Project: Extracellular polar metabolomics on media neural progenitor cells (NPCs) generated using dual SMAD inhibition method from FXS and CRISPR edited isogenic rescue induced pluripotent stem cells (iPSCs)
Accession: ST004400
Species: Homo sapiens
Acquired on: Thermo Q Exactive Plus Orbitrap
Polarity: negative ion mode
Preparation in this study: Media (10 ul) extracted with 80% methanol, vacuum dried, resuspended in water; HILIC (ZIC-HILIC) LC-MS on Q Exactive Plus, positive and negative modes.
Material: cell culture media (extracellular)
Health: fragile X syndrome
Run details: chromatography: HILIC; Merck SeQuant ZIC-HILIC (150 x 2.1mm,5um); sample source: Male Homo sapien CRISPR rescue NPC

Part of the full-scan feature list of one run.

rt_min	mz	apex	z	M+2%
2.78	137.071	1.1e5	-	-
2.78	84.019	1.1e5	-	-
2.78	96.044	9.7e4	-	-
2.78	106.036	9.3e4	-	-
2.78	189.089	9.0e4	-	-
2.78	165.066	8.8e4	-	-
2.78	126.055	8.8e4	-	-
2.78	153.066	7.3e4	-	-
2.80	233.924	1.7e5	-	-
2.80	195.905	1.4e5	-	-
2.80	193.017	6.2e4	-	-
2.80	164.034	6.2e4	-	-
2.82	255.100	1.6e5	-	-
2.82	226.073	1.6e5	-	-
2.82	224.094	1.5e5	-	-
2.82	242.104	1.5e5	-	-
2.82	227.105	1.3e5	-	-
2.82	131.043	1.2e5	-	-
2.82	259.095	8.8e4	-	-
2.82	220.083	7.9e4	-	-
2.82	167.045	7.4e4	-	-
2.82	152.038	6.8e4	-	-
2.82	226.084	6.3e4	-	-
2.85	93.033	6.4e5	-	-
2.85	310.902	2.4e5	-	-
2.87	292.892	3.3e5	-	-
2.87	286.912	1.4e5	-	-
2.87	210.931	1.2e5	-	-
2.87	234.921	1.2e5	-	-
2.87	370.869	6.4e4	-	-
2.90	117.927	1.4e5	-	-
2.90	121.003	1.1e5	-	-
2.90	72.008	6.5e4	-	-
2.90	288.909	6.2e4	-	-
2.92	98.948	2.4e5	-	-
2.92	293.891	8.6e4	-	-
2.92	227.068	6.9e4	-	-
2.94	132.048	2.9e5	-	-
2.94	180.015	1.7e5	-	-
2.94	296.027	1.3e5	1	9
2.94	103.998	8.5e4	-	-
2.94	103.002	6.0e4	-	-
2.94	209.045	5.6e4	-	-
2.95	259.969	7.8e4	-	-
2.97	134.972	8.6e4	-	-
2.97	154.086	8.5e4	-	-
2.97	170.081	6.8e4	-	-
2.97	294.889	6.2e4	-	-
2.99	112.984	6.6e5	-	-
2.99	144.066	1.0e5	-	-
2.99	126.027	6.9e4	-	-
3.02	190.054	2.4e5	-	-
3.02	189.089	9.9e4	-	-
3.02	269.116	9.3e4	-	-
3.02	246.099	8.4e4	-	-
3.02	127.039	7.0e4	-	-
3.04	144.056	6.1e5	-	-
3.04	172.062	6.1e5	-	-
3.04	149.046	5.5e5	-	-
3.04	146.035	4.8e5	-	-
3.04	160.051	4.4e5	-	-
3.04	116.024	4.2e5	-	-
3.04	202.073	4.1e5	-	-
3.04	158.046	3.6e5	-	-
3.04	214.073	3.4e5	-	-
3.04	164.046	3.3e5	-	-
3.04	123.019	3.1e5	-	-
3.04	120.019	3.1e5	-	-
3.04	119.060	3.0e5	-	-
3.04	89.013	3.0e5	-	-
3.04	200.094	2.9e5	-	-
3.04	212.094	2.8e5	-	-
3.04	156.056	2.6e5	-	-
3.04	191.057	2.5e5	-	-
3.04	158.071	2.5e5	-	-
3.04	164.082	2.4e5	-	-
3.04	203.093	2.4e5	-	-
3.04	132.019	2.3e5	-	-
3.04	146.054	2.2e5	-	-
3.04	135.019	2.1e5	-	-
3.04	174.066	2.0e5	-	-
3.04	169.051	1.9e5	-	-
3.04	142.040	1.9e5	-	-
3.04	162.030	1.8e5	-	-
3.04	178.061	1.8e5	-	-
3.04	110.043	1.6e5	-	-
3.04	185.046	1.6e5	-	-
3.04	203.057	1.4e5	-	-
3.04	117.045	1.4e5	-	-
3.04	188.093	1.4e5	-	-
3.04	122.071	1.4e5	-	-
3.04	149.035	1.4e5	-	-
3.04	104.024	1.3e5	-	-
3.04	213.078	1.3e5	-	-
3.04	97.003	1.2e5	-	-
3.04	217.073	1.2e5	-	-
3.04	94.040	1.1e5	-	-
3.04	180.077	1.1e5	-	-
3.04	122.054	1.1e5	-	-
3.04	79.029	1.0e5	-	-
3.04	189.041	1.0e5	-	-
3.04	187.073	1.0e5	-	-
3.04	123.030	9.2e4	-	-
3.04	154.061	8.9e4	-	-
3.04	174.041	8.8e4	-	-
3.04	146.046	8.4e4	-	-
3.04	125.071	8.3e4	-	-
3.04	190.061	8.2e4	-	-
3.04	141.029	8.0e4	-	-
3.04	149.071	7.5e4	-	-
3.04	238.084	6.5e4	-	-
3.04	163.050	6.3e4	-	-
3.06	125.035	6.4e5	-	-
3.06	225.089	3.6e5	-	-
3.06	211.073	2.8e5	-	-
3.06	182.046	2.1e5	-	-
3.06	243.100	2.0e5	-	-
3.06	172.051	1.9e5	-	-
3.06	84.027	1.4e5	-	-
3.06	100.003	1.2e5	-	-
3.06	121.059	1.2e5	-	-
3.06	218.104	1.2e5	-	-
3.06	92.032	1.2e5	-	-
3.06	133.991	1.1e5	-	-
3.06	178.073	1.1e5	-	-
3.06	137.071	1.0e5	-	-
3.06	164.065	9.4e4	-	-
3.06	231.100	9.2e4	-	-
3.06	164.038	8.7e4	-	-
3.06	253.121	7.7e4	-	-
3.06	220.084	7.3e4	-	-
3.06	278.116	7.2e4	-	-
3.06	250.085	6.2e4	-	-
3.06	94.982	6.2e4	-	-
3.06	84.044	6.2e4	-	-
3.06	268.095	6.2e4	-	-
3.06	229.109	5.9e4	-	-
3.09	101.060	4.9e5	-	-
3.09	326.188	1.9e5	-	-
3.09	139.039	5.9e4	-	-
3.11	121.028	3.0e5	-	-
3.14	93.033	6.0e5	-	-
3.14	375.031	4.5e5	-	-
3.14	79.956	2.9e5	-	-
3.14	352.041	2.0e5	-	-
3.14	353.067	2.0e5	-	-
3.14	126.929	1.4e5	-	-
3.14	187.098	6.0e4	-	-
3.14	241.083	4.8e5	-	-
3.16	120.995	5.5e5	-	-
3.16	729.088	4.4e5	1	-
3.16	527.014	1.0e5	1	-
3.16	369.043	7.0e4	-	-
3.16	88.262	6.2e4	-	-
3.18	604.992	2.1e5	1	18
3.18	176.522	1.7e5	-	-
3.18	376.034	1.1e5	-	-
3.18	386.955	6.8e4	-	-
3.21	367.028	1.2e5	1	-
3.21	564.137	8.6e4	-	-
3.21	415.023	7.9e4	-	-
3.21	149.994	7.8e4	-	-
3.21	242.086	6.9e4	-	-
3.21	403.049	7.0e4	-	-
3.23	128.926	1.4e5	-	-
3.23	123.901	1.4e5	-	-
3.23	126.027	7.2e4	-	-
3.25	93.033	6.3e5	-	-
3.25	147.030	1.6e5	-	-
3.25	205.073	1.3e5	-	-
3.25	212.057	1.2e5	-	-
3.25	170.046	1.2e5	-	-
3.25	158.054	1.1e5	-	-
3.25	79.029	1.1e5	-	-
3.25	187.073	9.0e4	-	-
3.25	190.061	8.9e4	-	-
3.25	122.054	8.7e4	-	-
3.25	218.104	8.3e4	-	-
3.25	174.041	8.0e4	-	-
3.25	82.942	7.8e4	-	-
3.25	96.044	7.5e4	-	-
3.25	126.030	7.4e4	-	-
3.25	257.079	7.2e4	-	-
3.25	172.051	7.0e4	-	-
3.25	160.070	6.8e4	-	-
3.25	219.088	6.6e4	-	-
3.25	138.055	6.2e4	-	-
3.28	126.930	1.5e5	-	-
3.28	169.061	1.3e5	-	-
3.28	180.077	8.4e4	-	-
3.28	111.044	8.2e4	-	-
3.28	144.019	7.7e4	-	-
3.28	188.002	7.2e4	-	-
3.28	143.070	7.1e4	-	-
3.28	277.060	6.7e4	-	-
3.28	192.077	5.9e4	-	-
3.30	95.060	7.3e4	-	-
3.30	118.903	6.0e4	-	-
3.30	204.052	5.6e4	-	-
3.33	109.028	9.8e4	-	-
3.33	170.081	8.3e4	-	-
3.33	105.018	7.1e4	-	-
3.35	220.101	5.8e4	-	-
3.35	182.963	5.7e4	-	-
3.37	203.049	2.0e5	-	-
3.37	124.990	1.9e5	-	-
3.37	176.038	1.4e5	-	-
3.37	272.883	1.2e5	-	-
3.37	146.027	1.2e5	-	-
3.37	134.972	7.7e4	-	-
3.37	165.018	6.2e4	-	-
3.37	96.959	6.0e4	-	-
3.42	100.984	1.1e5	-	-
3.42	127.039	7.3e4	-	-
3.45	100.998	1.1e5	-	-
3.45	92.032	7.9e4	-	-
3.45	158.054	7.4e4	-	-
3.45	119.043	6.7e4	-	-
3.45	178.073	5.9e4	-	-
3.47	167.979	1.3e5	-	-
3.47	206.046	7.7e4	-	-
3.47	213.012	6.2e4	-	-
3.52	174.022	1.5e5	-	-
3.52	157.991	1.4e5	-	-
3.52	117.055	1.2e5	-	-
3.52	174.961	8.9e4	-	-
3.52	114.001	7.9e4	-	-
3.52	189.041	7.4e4	-	-
3.52	132.867	7.0e4	-	-
3.52	148.039	6.5e4	-	-
3.52	126.027	6.4e4	-	-
3.52	139.014	6.1e4	-	-
3.52	114.934	6.0e4	-	-
3.52	265.050	1.3e5	-	-
3.54	296.027	9.7e4	-	-
3.57	208.065	1.1e5	-	-
3.57	157.086	7.6e4	-	-
3.57	137.986	6.1e4	-	-
3.59	429.048	1.5e5	1	10
3.59	94.040	8.6e4	-	-
3.59	122.054	8.1e4	-	-
3.59	94.976	7.8e4	-	-
3.59	213.012	6.5e4	-	-
3.59	151.006	6.5e4	-	-
3.61	93.045	2.2e5	-	-
3.61	79.029	8.0e4	-	-
3.61	119.975	6.3e4	-	-
3.61	114.935	6.3e4	-	-
3.61	72.008	6.0e4	-	-
3.64	92.032	7.1e4	-	-
3.64	123.030	6.8e4	-	-
3.66	133.991	7.2e5	-	-
3.66	137.035	7.0e5	1	-
3.66	147.030	1.3e5	-	-
3.66	106.048	9.4e4	-	-
3.66	154.061	7.7e4	-	-
3.66	305.082	7.6e4	-	-
3.66	158.054	7.2e4	-	-
3.66	103.002	7.0e4	-	-
3.66	106.044	7.0e4	-	-
3.66	149.054	6.9e4	-	-
3.69	228.033	1.5e5	1	28
3.69	306.011	8.1e4	-	-
3.71	93.033	6.6e5	-	-
3.71	122.060	1.8e5	-	-
3.71	164.071	7.1e4	-	-
3.71	111.044	6.1e4	-	-
3.71	148.039	6.0e4	-	-
3.71	204.043	5.6e4	-	-
3.73	345.126	4.5e5	1	-
3.73	138.055	3.6e5	-	-
3.73	344.130	1.1e5	-	-
3.73	213.043	8.0e4	-	-
3.73	191.082	7.0e4	-	-
3.76	350.018	1.8e5	-	-
3.76	139.039	6.3e4	-	-
3.78	166.050	5.7e5	-	-
3.80	76.003	3.4e5	-	-
3.80	104.024	1.3e5	-	-
3.80	140.045	1.3e5	-	-
3.80	100.998	1.2e5	-	-
3.80	115.014	1.1e5	-	-
3.80	84.027	1.1e5	-	-
3.80	84.019	9.1e4	-	-
3.80	135.038	8.4e4	-	-
3.80	139.014	8.2e4	-	-
3.80	123.030	8.0e4	-	-
3.80	126.030	7.9e4	-	-
3.80	127.039	7.8e4	-	-
3.80	154.061	7.6e4	-	-
3.80	123.066	6.9e4	-	-
3.80	168.041	5.7e4	-	-
3.83	172.062	5.4e5	-	-
3.83	213.089	4.5e5	-	-
3.83	119.024	3.9e5	-	-
3.83	210.078	3.9e5	-	-
3.83	216.089	3.7e5	-	-
3.83	116.024	3.3e5	-	-
3.83	183.067	3.2e5	-	-
3.83	185.082	3.2e5	-	-
3.83	119.060	3.1e5	-	-
3.83	214.073	3.0e5	-	-
3.83	196.062	3.0e5	-	-
3.83	200.094	2.9e5	-	-
3.83	89.013	2.7e5	-	-
3.83	156.056	2.5e5	-	-
3.83	188.057	2.4e5	-	-
3.83	158.071	2.3e5	-	-
3.83	200.057	2.1e5	-	-
3.83	174.066	2.0e5	-	-
3.83	147.030	2.0e5	-	-
3.83	169.051	2.0e5	-	-
3.83	204.089	2.0e5	-	-
3.83	211.073	2.0e5	-	-
3.83	142.040	1.9e5	-	-
3.83	199.073	1.8e5	-	-
3.83	158.035	1.8e5	-	-
3.83	155.035	1.8e5	-	-
3.83	188.093	1.6e5	-	-
3.83	151.062	1.5e5	-	-
3.83	182.046	1.4e5	-	-
3.83	172.070	1.4e5	-	-
3.83	136.039	1.4e5	-	-
3.83	223.073	1.3e5	-	-
3.83	176.082	1.3e5	-	-
3.83	240.089	1.3e5	-	-
3.83	197.083	1.3e5	-	-
3.83	218.068	1.2e5	-	-
3.83	119.043	1.2e5	-	-
3.83	213.078	1.2e5	-	-
3.83	121.059	1.2e5	-	-
3.83	94.040	1.2e5	-	-
3.83	170.046	1.2e5	-	-
3.83	187.073	1.1e5	-	-
3.83	212.057	1.1e5	-	-
3.83	115.029	1.0e5	-	-
3.83	96.044	9.8e4	-	-
3.83	180.077	9.8e4	-	-
3.83	189.041	9.7e4	-	-
3.83	137.071	9.5e4	-	-
3.83	178.073	9.4e4	-	-
3.83	95.060	8.9e4	-	-
3.83	216.052	8.9e4	-	-
3.83	158.054	8.8e4	-	-
3.83	174.041	8.5e4	-	-
3.83	144.019	8.5e4	-	-
3.83	186.041	8.3e4	-	-
3.83	219.088	7.7e4	-	-
3.83	187.098	7.6e4	-	-
3.83	192.077	7.5e4	-	-
3.83	175.025	7.3e4	-	-
3.83	167.045	7.3e4	-	-
3.83	122.054	6.9e4	-	-
3.83	244.120	6.8e4	-	-
3.83	234.100	6.5e4	-	-
3.83	207.088	6.5e4	-	-
3.83	215.057	6.1e4	-	-
3.83	256.084	5.8e4	-	-
3.83	265.121	5.8e4	-	-
3.85	255.089	1.2e5	-	-
3.85	79.029	1.1e5	-	-
3.85	149.071	1.1e5	-	-
3.85	215.068	1.0e5	-	-
3.85	215.093	9.7e4	-	-
3.85	226.084	7.6e4	-	-
3.85	164.034	7.4e4	-	-
3.85	125.071	7.1e4	-	-
3.85	187.081	6.9e4	-	-
3.85	153.066	6.6e4	-	-
3.85	167.053	6.3e4	-	-
3.85	154.050	6.2e4	-	-
3.88	238.021	1.1e5	-	-
3.88	257.078	1.7e5	1	6
3.90	79.956	1.8e5	-	-
3.92	136.990	5.4e5	-	-
3.93	293.055	8.8e4	-	-
3.95	100.998	1.1e5	-	-
3.95	73.016	7.4e4	-	-
3.95	117.055	6.3e4	-	-
3.95	276.019	6.3e4	-	-
3.97	123.030	8.3e4	-	-
3.97	94.976	7.7e4	-	-
3.97	170.081	6.0e4	-	-
4.00	197.092	8.6e4	-	-
4.00	121.003	8.3e4	-	-
4.02	179.034	9.1e4	-	-
4.04	84.019	7.5e4	-	-
4.04	106.043	7.1e4	-	-
4.07	150.041	9.8e4	-	-
4.07	162.959	6.5e4	-	-
4.09	122.054	9.5e4	-	-
4.09	137.023	8.0e4	-	-
4.09	167.045	7.2e4	-	-
4.09	176.093	6.3e4	-	-
4.09	134.054	5.8e4	-	-
4.09	220.083	5.7e4	-	-
4.12	115.029	1.0e5	-	-
4.12	126.055	9.8e4	-	-
4.12	137.986	6.5e4	-	-
4.14	109.003	5.4e5	-	-
